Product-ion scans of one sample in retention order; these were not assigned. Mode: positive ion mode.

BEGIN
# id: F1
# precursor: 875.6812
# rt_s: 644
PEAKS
(195.031 12)
(381.376 4)
(384.321 29)
(576.501 7)
(645.623 100)
(663.630 27)
(665.570 15)
(681.645 72)
(681.681 23)
(875.694 18)
END

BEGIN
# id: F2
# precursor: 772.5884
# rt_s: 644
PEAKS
(386.344 30)
(403.368 21)
(412.359 20)
(429.381 14)
(626.585 14)
(667.625 15)
(695.641 100)
(713.648 55)
(754.590 18)
(772.592 34)
END

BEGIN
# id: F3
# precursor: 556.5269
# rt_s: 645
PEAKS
(81.068 9)
(270.280 13)
(538.508 84)
(556.524 100)
END

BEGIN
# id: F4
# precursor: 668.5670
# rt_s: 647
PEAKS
(385.334 20)
(386.336 20)
(387.343 24)
(387.355 15)
(401.356 22)
(413.377 29)
(650.614 30)
(650.659 100)
(650.689 20)
(668.564 30)
END

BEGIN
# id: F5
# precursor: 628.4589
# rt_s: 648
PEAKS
(313.277 20)
(327.289 26)
(574.456 35)
(575.506 38)
(592.611 56)
(593.466 28)
(593.528 74)
(610.436 100)
(610.458 50)
(611.481 21)
END

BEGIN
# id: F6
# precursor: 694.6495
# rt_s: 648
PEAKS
(97.066 4)
(384.401 4)
(392.390 4)
(409.423 10)
(410.411 7)
(413.380 100)
(676.616 14)
(676.678 49)
(677.562 7)
(694.640 9)
END

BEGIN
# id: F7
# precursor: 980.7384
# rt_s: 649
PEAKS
(307.071 3)
(568.518 15)
(645.587 6)
(645.620 4)
(663.632 17)
(963.919 100)
(963.985 5)
END

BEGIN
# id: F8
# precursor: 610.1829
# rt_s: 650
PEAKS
(73.048 10)
(147.065 9)
(221.084 27)
(266.999 33)
(281.051 28)
(326.964 7)
(355.069 100)
(400.984 16)
(415.035 9)
(610.181 51)
END

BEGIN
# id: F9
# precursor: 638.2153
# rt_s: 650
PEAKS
(147.066 31)
(221.081 34)
(266.999 67)
(281.051 72)
(326.968 33)
(355.068 60)
(356.371 31)
(400.992 54)
(620.616 100)
(638.210 93)
END

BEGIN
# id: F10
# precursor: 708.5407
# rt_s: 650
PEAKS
(383.141 3)
(439.204 15)
(495.265 52)
(551.328 51)
(607.390 60)
(663.453 100)
END

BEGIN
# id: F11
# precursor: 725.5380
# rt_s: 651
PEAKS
(367.299 15)
(384.323 100)
(401.366 19)
(497.275 18)
(609.398 14)
(665.434 19)
(665.505 14)
(665.604 19)
(666.454 18)
(685.419 56)
END

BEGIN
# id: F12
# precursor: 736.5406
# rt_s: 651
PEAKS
(74.098 52)
(497.271 2)
(551.310 7)
(558.507 3)
(663.442 11)
(663.468 2)
(685.425 59)
(685.471 16)
(726.609 8)
(736.532 100)
END

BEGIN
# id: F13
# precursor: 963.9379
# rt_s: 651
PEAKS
(364.358 5)
(381.384 14)
(645.627 100)
(646.632 2)
(663.639 29)
(927.886 10)
(945.896 33)
END

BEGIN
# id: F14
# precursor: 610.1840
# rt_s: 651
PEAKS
(73.048 10)
(147.065 8)
(221.084 28)
(266.998 34)
(281.050 32)
(326.966 6)
(355.068 100)
(400.985 16)
(415.035 8)
(610.179 50)
END

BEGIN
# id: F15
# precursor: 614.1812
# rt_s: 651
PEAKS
(221.085 17)
(267.000 23)
(269.006 16)
(283.047 16)
(355.070 19)
(356.072 16)
(357.069 56)
(358.064 25)
(359.067 51)
(614.178 100)
END

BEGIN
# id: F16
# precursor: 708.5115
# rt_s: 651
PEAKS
(439.203 9)
(495.267 44)
(551.326 39)
(607.390 53)
(663.453 100)
(664.456 3)
(708.510 61)
END

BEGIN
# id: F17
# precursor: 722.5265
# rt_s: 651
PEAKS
(60.084 7)
(383.141 3)
(439.203 13)
(495.265 51)
(551.329 44)
(607.357 9)
(607.388 42)
(663.453 79)
(663.503 2)
(722.526 100)
END

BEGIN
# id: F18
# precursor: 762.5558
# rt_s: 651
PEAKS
(100.113 30)
(439.201 10)
(495.260 32)
(551.322 13)
(551.356 4)
(607.399 16)
(663.455 28)
(667.586 3)
(702.632 2)
(762.558 100)
END

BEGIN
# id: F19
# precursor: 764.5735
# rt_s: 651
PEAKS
(100.113 4)
(102.128 100)
(439.203 4)
(495.267 21)
(551.309 4)
(551.329 7)
(607.397 19)
(663.455 39)
(665.454 4)
(764.565 58)
END

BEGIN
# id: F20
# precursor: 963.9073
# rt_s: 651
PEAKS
(364.360 2)
(381.385 7)
(645.629 54)
(663.638 16)
(927.878 5)
(945.898 18)
(963.903 100)
END

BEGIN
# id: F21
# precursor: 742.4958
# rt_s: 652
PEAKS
(80.051 100)
(439.204 7)
(495.269 30)
(551.330 31)
(607.393 39)
(663.453 74)
(685.434 12)
(742.494 66)
END

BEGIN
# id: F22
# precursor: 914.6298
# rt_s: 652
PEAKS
(122.096 8)
(207.158 9)
(235.154 17)
(252.181 20)
(551.318 7)
(551.354 6)
(607.395 24)
(663.453 100)
(664.438 7)
(680.470 9)
END

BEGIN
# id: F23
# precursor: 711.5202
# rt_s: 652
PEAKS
(386.339 6)
(553.360 3)
(554.331 5)
(609.414 3)
(610.402 3)
(666.473 12)
(667.598 3)
(670.460 3)
(685.431 100)
(711.531 15)
END

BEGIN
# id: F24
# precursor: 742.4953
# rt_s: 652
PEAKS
(80.051 100)
(439.204 4)
(495.267 26)
(551.330 28)
(607.393 40)
(663.453 72)
(742.496 60)
END

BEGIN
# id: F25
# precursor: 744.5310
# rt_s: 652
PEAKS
(80.051 100)
(81.054 25)
(495.264 34)
(497.273 15)
(552.329 17)
(553.334 20)
(609.395 29)
(664.455 25)
(665.461 76)
(686.442 27)
END

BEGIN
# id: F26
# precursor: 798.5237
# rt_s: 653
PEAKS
(91.056 5)
(136.023 3)
(136.113 100)
(439.214 6)
(495.259 9)
(551.328 22)
(607.373 5)
(607.394 23)
(663.458 51)
(664.467 3)
END

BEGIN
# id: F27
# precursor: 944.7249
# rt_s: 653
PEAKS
(439.195 3)
(495.264 20)
(551.329 17)
(607.387 34)
(609.398 3)
(663.449 100)
(664.455 4)
(944.719 7)
END

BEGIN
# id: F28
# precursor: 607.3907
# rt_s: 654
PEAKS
(282.287 9)
(327.080 11)
(383.137 29)
(439.197 29)
(495.264 100)
(495.295 5)
(551.323 54)
(551.354 10)
(572.519 4)
(607.384 69)
END

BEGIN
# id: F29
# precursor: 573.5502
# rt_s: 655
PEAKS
(252.267 6)
(264.268 9)
(265.267 10)
(282.277 21)
(283.282 26)
(300.287 8)
(301.290 7)
(537.503 20)
(555.515 100)
(573.551 8)
END

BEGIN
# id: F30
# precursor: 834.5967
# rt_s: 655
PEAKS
(173.077 5)
(281.044 4)
(495.230 4)
(495.270 16)
(551.330 23)
(551.357 8)
(607.399 40)
(654.598 6)
(663.459 100)
(686.453 5)
END

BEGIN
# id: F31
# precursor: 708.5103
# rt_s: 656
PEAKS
(383.140 3)
(439.202 11)
(495.265 53)
(551.326 51)
(552.324 2)
(607.388 67)
(663.453 100)
(708.508 53)
END

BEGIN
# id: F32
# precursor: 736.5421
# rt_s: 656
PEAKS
(74.098 83)
(383.145 9)
(439.195 16)
(439.217 12)
(495.266 100)
(551.316 46)
(551.342 12)
(607.374 16)
(663.460 11)
(708.612 29)
END

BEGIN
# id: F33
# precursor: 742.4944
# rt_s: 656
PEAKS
(80.051 100)
(439.205 5)
(495.264 24)
(551.327 27)
(607.393 37)
(663.454 80)
(664.466 2)
(724.578 2)
(736.647 3)
(742.496 79)
END

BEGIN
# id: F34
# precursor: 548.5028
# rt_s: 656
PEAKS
(79.061 6)
(95.086 8)
(108.080 7)
(147.117 7)
(259.244 7)
(272.258 26)
(276.267 80)
(277.244 6)
(530.504 31)
(548.497 100)
END

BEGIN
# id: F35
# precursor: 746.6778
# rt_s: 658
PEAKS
(355.300 5)
(384.328 42)
(401.356 37)
(549.489 9)
(665.600 100)
(683.608 21)
(693.630 4)
(701.617 55)
(723.600 47)
(746.669 10)
END

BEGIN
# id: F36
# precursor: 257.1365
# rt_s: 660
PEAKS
(55.017 5)
(257.138 100)
END

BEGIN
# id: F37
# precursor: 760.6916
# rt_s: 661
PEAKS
(355.304 3)
(384.327 30)
(401.354 27)
(665.597 100)
(683.608 19)
(701.619 51)
(760.694 17)
END

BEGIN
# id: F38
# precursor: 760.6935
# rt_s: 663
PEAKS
(355.291 4)
(367.297 3)
(384.326 30)
(401.353 32)
(665.547 3)
(665.596 100)
(683.604 21)
(701.618 53)
(723.596 76)
(760.688 13)
END

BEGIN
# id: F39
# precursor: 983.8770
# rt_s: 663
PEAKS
(367.302 3)
(384.327 15)
(401.353 21)
(665.597 88)
(683.602 11)
(683.639 2)
(947.844 11)
(965.858 23)
(983.872 100)
END

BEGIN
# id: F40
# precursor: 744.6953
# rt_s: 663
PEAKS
(105.068 3)
(384.330 24)
(386.345 20)
(401.346 12)
(403.365 9)
(667.612 100)
(685.620 28)
(739.528 3)
(739.591 7)
(744.706 16)
END

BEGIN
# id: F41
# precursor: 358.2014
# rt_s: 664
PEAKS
(46.067 77)
(80.052 100)
(95.086 4)
(341.084 45)
(341.098 37)
(358.205 61)
END

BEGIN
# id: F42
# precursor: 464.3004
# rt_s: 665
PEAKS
(105.072 27)
(119.090 42)
(133.063 34)
(147.082 100)
(165.088 21)
(181.088 38)
(237.143 23)
(237.158 20)
(431.079 28)
(464.307 57)
END

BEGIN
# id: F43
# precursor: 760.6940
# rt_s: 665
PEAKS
(355.301 4)
(367.306 3)
(384.328 30)
(401.351 26)
(665.599 100)
(683.597 19)
(701.619 56)
(702.632 3)
(760.695 11)
END

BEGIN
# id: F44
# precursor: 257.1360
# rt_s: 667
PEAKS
(257.103 16)
(257.136 100)
(257.159 5)
(257.263 13)
END

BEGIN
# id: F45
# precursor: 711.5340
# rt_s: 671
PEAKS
(207.036 2)
(382.387 4)
(383.412 4)
(384.330 3)
(648.660 26)
(666.624 3)
(666.666 18)
(693.575 2)
(693.653 4)
(711.539 100)
END

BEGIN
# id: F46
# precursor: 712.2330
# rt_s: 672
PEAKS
(207.032 20)
(221.082 33)
(266.988 21)
(341.018 100)
(400.985 69)
(645.632 15)
(649.650 15)
(694.572 21)
(694.654 27)
(712.238 88)
END

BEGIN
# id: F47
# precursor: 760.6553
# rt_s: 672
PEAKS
(184.071 5)
(355.303 4)
(367.298 4)
(384.328 30)
(401.354 26)
(563.514 4)
(665.595 100)
(683.605 20)
(701.617 50)
(760.656 15)
END

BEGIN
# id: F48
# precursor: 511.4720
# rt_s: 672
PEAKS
(105.068 9)
(107.049 100)
(199.131 26)
END

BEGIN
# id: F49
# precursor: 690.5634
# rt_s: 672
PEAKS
(89.058 1)
(117.071 3)
(133.105 1)
(347.010 3)
(561.493 1)
(649.380 4)
(661.566 1)
(661.588 1)
(690.558 100)
END

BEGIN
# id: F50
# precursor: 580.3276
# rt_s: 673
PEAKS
(46.070 11)
(83.090 7)
(164.919 12)
(276.267 24)
(278.291 8)
(281.051 16)
(544.496 51)
(562.512 100)
(562.532 74)
(580.320 49)
END

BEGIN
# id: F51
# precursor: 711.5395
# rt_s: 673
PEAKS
(100.115 9)
(381.385 4)
(382.374 5)
(383.399 19)
(648.651 47)
(666.652 35)
(666.679 9)
(675.686 5)
(688.654 13)
(711.530 100)
END

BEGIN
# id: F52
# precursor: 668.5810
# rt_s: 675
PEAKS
(384.321 7)
(386.353 6)
(387.342 6)
(480.419 6)
(632.566 2)
(650.532 6)
(650.575 52)
(650.605 5)
(650.667 19)
(668.586 100)
END

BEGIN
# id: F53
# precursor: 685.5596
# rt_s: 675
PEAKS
(105.071 6)
(341.019 4)
(355.301 4)
(384.325 11)
(386.341 51)
(401.353 25)
(403.368 23)
(429.087 3)
(430.084 3)
(667.615 100)
END

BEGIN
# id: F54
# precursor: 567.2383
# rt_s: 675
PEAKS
(55.053 1)
(116.969 4)
(135.120 3)
(163.067 1)
(195.036 16)
(288.193 2)
(499.222 3)
(567.237 100)
END

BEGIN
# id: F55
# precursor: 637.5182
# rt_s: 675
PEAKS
(334.240 28)
(352.252 22)
(355.368 25)
(364.356 10)
(381.381 35)
(569.463 30)
(584.466 15)
(602.464 15)
(619.610 100)
(620.500 41)
END

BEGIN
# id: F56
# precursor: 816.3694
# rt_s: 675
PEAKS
(145.068 31)
(161.090 16)
(334.233 47)
(381.397 50)
(665.579 100)
END

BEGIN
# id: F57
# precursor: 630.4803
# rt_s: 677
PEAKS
(105.071 20)
(133.086 15)
(223.134 12)
(341.282 11)
(358.311 100)
(375.339 53)
(613.446 19)
(613.551 65)
(613.577 83)
(630.474 30)
END

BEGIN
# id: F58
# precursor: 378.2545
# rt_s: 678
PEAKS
(73.028 59)
(83.085 11)
(100.113 100)
(306.223 66)
END

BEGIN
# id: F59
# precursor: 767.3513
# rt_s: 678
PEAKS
(102.125 8)
(288.193 14)
(395.161 100)
(631.505 20)
END

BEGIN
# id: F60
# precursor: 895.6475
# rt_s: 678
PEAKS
(116.969 15)
(134.980 7)
(195.035 91)
(384.325 8)
(401.360 7)
(665.597 56)
(683.606 7)
(701.611 56)
(701.649 16)
(895.644 100)
END

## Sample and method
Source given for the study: unidentified soil organisms
Instrument: TripleTOF 5600
Material: soil
Method: positive mode, TripleTOF 5600
Project: Nitrogen deposition soil samples
